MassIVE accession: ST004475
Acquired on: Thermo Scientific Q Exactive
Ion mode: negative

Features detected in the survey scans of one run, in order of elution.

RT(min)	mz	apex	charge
6.14	357.192	8.1e4	-
6.14	461.275	7.3e4	-
6.14	347.171	7.2e4	-
6.14	395.192	7.1e4	-
6.14	141.195	7.1e4	-
6.14	417.213	6.6e4	-
6.14	153.092	6.4e4	-
6.14	373.187	6.2e4	-
6.14	124.052	6.2e4	-
6.14	273.134	5.9e4	-
6.14	475.254	5.9e4	-
6.14	387.202	5.7e4	-
6.14	129.976	4.9e4	-
6.14	329.161	4.7e4	-
6.14	151.051	4.5e4	-
6.14	517.301	4.5e4	-
6.14	401.218	4.4e4	-
6.14	196.011	4.4e4	-
6.14	206.942	4.3e4	-
6.14	283.155	3.9e4	-
6.14	83.049	3.7e4	-
6.14	235.121	3.7e4	-
6.14	167.066	3.5e4	-
6.14	227.129	3.0e4	-
6.15	114.936	3.2e5	-
6.15	140.999	1.6e5	-
6.15	163.063	8.9e4	-
6.15	215.051	7.8e4	-
6.15	239.060	7.5e4	-
6.15	289.129	4.9e4	-
6.15	519.317	4.7e4	-
6.15	213.964	4.7e4	-
6.15	345.192	4.7e4	-
6.15	284.029	3.0e4	-
6.16	105.955	1.7e5	-
6.16	110.036	5.2e4	-
6.16	135.051	3.0e4	-
6.17	122.025	5.2e4	-
6.17	196.073	3.3e4	-
6.18	135.045	1.1e5	-
6.18	87.020	5.3e4	-
6.18	116.044	5.1e4	-
6.18	235.974	3.7e4	-
6.19	164.042	7.0e4	-
6.19	450.980	5.3e4	-
6.19	148.950	5.1e4	-
6.19	297.103	4.6e4	-
6.19	168.003	3.8e4	-
6.20	105.955	1.6e5	-
6.20	148.906	1.1e5	-
6.20	148.970	7.1e4	-
6.20	418.326	5.0e4	-
6.20	147.963	4.9e4	-
6.20	162.940	4.5e4	-
6.20	82.003	3.7e4	-
6.20	516.951	3.5e4	-
6.20	165.067	3.4e4	-
6.21	94.981	2.7e5	-
6.21	230.039	9.3e4	-
6.21	150.921	8.9e4	-
6.21	195.077	3.2e4	-
6.22	165.038	1.5e5	-
6.22	101.981	1.1e5	-
6.22	148.044	2.9e4	-
6.22	125.024	2.8e4	-
6.23	141.000	1.1e5	-
6.23	145.971	3.9e4	-
6.23	168.030	3.8e4	-
6.24	183.005	3.5e4	-
6.24	76.012	3.0e4	-
6.24	77.015	3.0e4	-
6.25	158.939	2.8e5	-
6.25	119.976	8.3e4	-
6.25	193.065	8.3e4	-
6.25	368.977	7.0e4	-
6.25	164.984	6.3e4	-
6.25	130.931	6.0e4	-
6.25	152.919	4.8e4	-
6.25	112.999	4.4e4	-
6.25	112.923	4.1e4	-
6.25	156.067	3.3e4	-
6.25	154.087	3.0e4	-
6.25	196.025	2.9e4	-
6.26	159.887	1.8e5	-
6.26	117.929	5.1e4	-
6.26	110.025	5.1e4	-
6.26	103.025	4.8e4	-
6.26	191.020	4.6e4	-
6.26	303.233	4.2e4	-
6.26	163.882	3.4e4	-
6.26	98.949	2.8e4	-
6.27	253.086	1.0e5	-
6.27	124.984	8.1e4	-
6.27	161.884	5.0e4	-
6.27	86.025	3.4e4	-
6.27	100.986	3.0e4	-
6.28	160.935	3.4e5	-
6.28	88.004	2.1e5	-
6.28	135.030	5.8e4	-
6.28	142.925	3.5e4	-
6.28	139.015	3.2e4	-
6.28	83.050	3.0e4	-
6.29	159.939	1.2e5	-
6.29	135.971	7.5e4	-
6.29	182.893	3.2e4	-
6.29	204.968	2.8e4	-
6.30	236.971	6.1e4	-
6.30	121.072	3.2e4	-
6.31	106.041	6.4e4	-
6.31	146.059	3.2e4	-
6.31	201.983	3.0e4	-
6.31	132.930	2.9e4	-
6.32	116.979	6.8e4	-
6.33	213.015	6.0e4	-
6.33	161.936	3.8e4	-
6.33	83.050	3.8e4	-
6.33	153.031	3.3e4	-
6.33	247.119	3.1e4	-
6.33	218.999	2.9e4	-
6.33	349.187	2.9e4	-
6.34	231.087	8.5e4	-
6.34	434.948	4.8e4	-
6.34	164.035	4.5e4	-
6.34	191.092	4.5e4	-
6.34	158.082	3.6e4	-
6.34	132.982	2.9e4	-
6.34	347.171	2.7e4	-
6.35	234.976	1.6e5	-
6.35	99.009	1.3e5	-
6.35	116.035	1.1e5	-
6.35	212.093	3.4e4	-
6.35	275.150	3.0e4	-
6.36	177.077	1.2e5	-
6.36	286.974	7.9e4	-
6.36	161.082	7.7e4	-
6.36	203.092	6.8e4	-
6.36	125.043	3.4e4	-
6.36	271.119	2.9e4	-
6.37	123.946	7.1e4	-
6.37	158.911	4.9e4	-
6.37	219.007	4.4e4	-
6.38	123.858	6.3e4	-
6.38	140.993	3.4e4	-
6.39	196.054	1.5e5	-
6.39	277.129	8.1e4	-
6.39	309.068	6.2e4	-
6.39	167.044	5.6e4	-
6.39	125.945	5.6e4	-
6.39	217.108	5.3e4	-
6.39	331.050	3.7e4	-
6.39	335.171	3.3e4	-
6.39	338.998	3.2e4	-
6.39	248.973	3.1e4	-
6.40	227.065	3.2e5	-
6.40	127.051	2.8e5	1
6.40	136.862	1.6e5	-
6.40	233.103	7.0e4	-
6.40	105.039	5.2e4	-
6.40	249.047	5.1e4	-
6.40	125.036	4.2e4	-
6.40	289.039	3.1e4	-
6.41	92.975	1.2e5	-
6.41	139.897	1.0e5	-
6.42	99.926	2.7e5	-
6.42	174.992	2.4e5	-
6.42	143.046	9.5e4	-
6.42	275.114	3.7e4	-
6.42	132.819	3.5e4	-
6.42	100.926	3.3e4	-
6.42	197.055	3.2e4	-
6.42	333.156	3.2e4	-
6.42	202.029	8.6e4	-
6.42	72.993	7.4e4	-
6.42	149.046	4.7e4	-
6.42	256.996	4.5e4	-
6.42	105.019	4.0e4	-
6.43	159.066	2.7e5	-
6.43	105.955	1.8e5	-
6.43	138.860	1.3e5	-
6.43	156.912	1.3e5	-
6.43	184.919	1.2e5	-
6.43	157.871	1.2e5	-
6.43	314.946	1.1e5	-
6.43	201.077	9.6e4	-
6.43	130.051	6.2e4	-
6.43	203.930	5.0e4	-
6.43	102.020	4.7e4	-
6.43	289.129	4.2e4	-
6.43	181.917	4.1e4	-
6.43	120.038	3.7e4	-
6.43	269.889	3.5e4	-
6.43	197.082	3.4e4	-
6.43	271.888	3.3e4	-
6.43	261.134	2.8e4	-
6.44	203.023	1.7e5	-
6.44	202.026	1.5e5	-
6.44	215.092	1.4e5	-
6.44	179.919	1.0e5	-
6.44	220.996	8.1e4	-
6.44	352.946	5.3e4	-
6.44	141.894	2.9e4	-
6.44	84.045	2.9e4	-
6.45	123.946	7.5e4	-
6.46	186.038	2.9e5	-
6.46	157.872	2.6e5	-
6.46	140.962	1.4e5	1
6.46	125.855	4.3e4	-
6.47	143.915	2.4e5	-
6.47	159.869	9.6e4	-
6.47	232.975	6.3e4	-
6.47	268.041	4.3e4	-
6.47	141.895	3.7e4	-
6.49	72.009	7.8e4	-
6.49	290.023	2.8e4	-
6.50	105.039	8.2e4	-
6.50	104.069	3.4e4	-
6.51	201.113	7.8e4	-
6.51	124.007	7.0e4	-
6.51	152.986	6.0e4	-
6.51	137.905	5.4e4	-
6.51	123.947	5.4e4	-
6.51	246.005	3.1e4	-
6.52	246.981	1.8e5	-
6.52	183.898	3.2e4	-
6.52	208.020	2.7e4	-
6.54	134.866	1.9e5	-
6.54	181.014	5.4e4	-
6.55	189.013	1.7e5	-
6.55	188.018	2.8e4	-
6.56	227.937	7.1e4	-
6.56	231.060	4.9e4	-
6.56	202.072	4.4e4	-
6.57	217.108	5.2e4	-
6.57	184.025	3.3e4	-
6.58	144.028	4.0e4	-
6.59	96.046	5.6e4	-
6.59	134.895	3.9e4	-
6.59	229.108	3.5e4	-
6.61	140.036	7.5e4	-
6.61	182.010	5.1e4	-
6.64	120.987	3.1e4	-
6.65	106.041	5.4e4	-
6.65	83.001	5.2e4	-
6.66	187.097	1.9e5	-
6.66	140.962	7.8e4	-
6.66	125.946	4.0e4	-
6.67	166.023	3.1e4	-
6.68	187.109	2.8e4	-
6.72	160.935	9.0e4	-
6.72	86.025	6.0e4	-
6.72	187.109	3.5e4	-
6.73	71.014	2.2e5	-
6.73	348.087	6.2e4	-
6.73	143.035	4.5e4	-
6.73	118.014	3.6e4	-
6.74	161.046	3.0e5	1
6.74	254.034	3.6e4	-
6.75	187.061	8.9e4	-
6.75	194.906	3.3e4	-
6.76	398.120	8.7e4	-
6.77	219.087	7.0e4	-
6.77	133.064	3.9e4	-
6.78	205.072	1.3e5	-
6.78	144.975	3.4e4	-
6.79	173.082	9.0e4	-
6.79	166.994	3.2e4	-
6.80	123.947	8.3e4	-
6.80	243.083	6.1e4	-
6.80	253.009	2.8e4	-
6.81	134.018	3.0e5	-
6.81	256.092	1.0e5	-
6.81	113.989	2.8e4	-
6.82	132.965	8.0e4	-
6.82	83.001	5.4e4	-
6.82	237.084	4.9e4	-
6.83	141.072	9.6e4	-
6.83	135.019	6.5e4	-
6.84	172.961	3.4e4	-
6.84	148.991	2.9e4	-
6.85	136.024	1.3e5	-
6.85	135.021	7.1e4	-
6.85	176.817	6.6e4	-
6.85	278.073	3.1e4	-
6.86	133.063	7.2e4	-
6.86	187.109	5.9e4	-
6.87	131.035	3.4e5	-
6.87	104.021	1.6e5	-
6.87	132.086	6.3e4	-
6.88	123.947	8.1e4	-
6.88	132.966	6.3e4	-
6.88	125.946	6.3e4	-
6.88	128.940	3.2e4	-
6.88	430.390	3.0e4	-
6.90	125.854	8.0e4	-
6.90	119.976	3.0e4	-
6.91	355.056	4.9e4	-
6.91	181.135	4.7e4	-
6.91	434.563	3.7e4	-
6.92	224.803	2.4e5	-
6.92	273.053	2.0e5	-
6.92	123.946	1.1e5	-
6.92	247.843	1.1e5	-
6.92	207.081	9.0e4	-
6.92	125.945	8.4e4	-
6.92	178.815	6.8e4	-
6.92	165.038	6.0e4	-
6.92	217.072	5.7e4	-
6.92	83.049	5.5e4	-
6.92	301.217	3.0e4	-
6.93	245.845	1.0e5	-
6.93	152.919	6.3e4	-
6.94	150.921	1.3e5	-
6.94	123.858	1.1e5	-
6.94	249.841	3.6e4	-
6.94	228.799	3.6e4	-
6.94	164.984	2.9e4	-
6.95	236.879	8.9e4	-
6.95	238.877	8.1e4	-
6.97	124.906	1.1e5	-
6.98	124.899	3.5e4	-
6.99	123.858	1.0e5	-
6.99	125.946	4.9e4	-
6.99	189.077	4.9e4	-
7.00	164.042	3.1e4	-
7.01	141.070	3.3e5	-
7.01	296.052	1.0e5	-
7.05	320.092	2.0e5	-
7.06	129.019	2.5e5	-
7.07	347.103	1.9e5	1
7.08	144.067	1.0e5	-
7.08	170.046	4.8e4	-
7.13	141.070	3.3e5	-
7.14	141.071	2.9e5	-
7.15	159.030	3.1e4	-
7.16	341.109	2.5e5	1
7.16	483.133	4.6e4	-
7.17	141.071	3.4e5	-
7.17	404.105	5.5e4	-
7.17	352.946	2.9e4	-
7.17	423.112	2.9e4	-
7.18	193.035	2.4e5	-
7.18	166.015	1.7e5	-
7.19	99.009	1.4e5	-
7.21	240.081	3.6e4	-
7.21	141.036	2.9e4	-
7.22	122.025	8.6e4	-
7.24	212.093	9.4e4	-
7.25	140.963	3.4e5	-
7.26	148.033	3.6e4	-
7.28	141.071	3.3e5	1
7.28	140.962	8.7e4	-
7.29	87.045	1.0e5	-
7.30	270.942	6.3e4	-
7.36	140.963	3.2e5	-
7.36	179.038	1.6e5	-
7.36	226.801	1.2e5	-
7.36	96.977	2.8e4	-
7.38	225.796	2.4e5	-
7.38	227.794	5.3e4	-
7.40	171.848	3.6e4	-
7.41	132.966	3.8e4	-
7.43	141.070	3.3e5	-
7.44	133.064	4.6e4	-
7.44	83.050	3.2e4	-
7.45	134.866	2.5e5	-
7.45	167.852	8.1e4	-
7.45	182.010	4.1e4	-
7.45	182.922	3.1e4	-
7.47	169.850	1.2e5	-
7.47	216.830	9.3e4	-
7.47	231.023	5.3e4	-
7.47	83.001	5.0e4	-
7.47	290.024	3.1e4	-
7.48	140.963	3.3e5	-
7.48	215.838	3.1e5	-
7.48	228.049	9.4e4	-
7.48	288.120	7.1e4	-
7.48	332.034	4.0e4	-
7.49	168.028	2.3e5	-
7.49	250.031	1.4e5	-
7.51	156.998	7.6e4	-
7.52	123.946	1.1e5	-
7.52	148.050	3.8e4	-
7.53	413.124	4.0e4	-
7.54	206.058	3.5e4	-
7.54	175.036	3.3e4	-
7.54	191.020	2.8e4	-
7.55	141.070	3.2e5	1
7.56	173.057	3.3e4	-
7.57	307.076	4.0e4	-
7.57	312.172	3.2e4	-
7.57	344.032	2.9e4	-
7.58	186.104	1.6e5	-
7.59	132.966	1.9e5	-
7.60	432.043	6.5e4	-
7.60	306.247	6.2e4	-
7.61	329.062	6.8e4	-
7.62	305.904	6.4e4	-
7.62	413.170	5.3e4	-
7.62	159.011	2.8e4	-
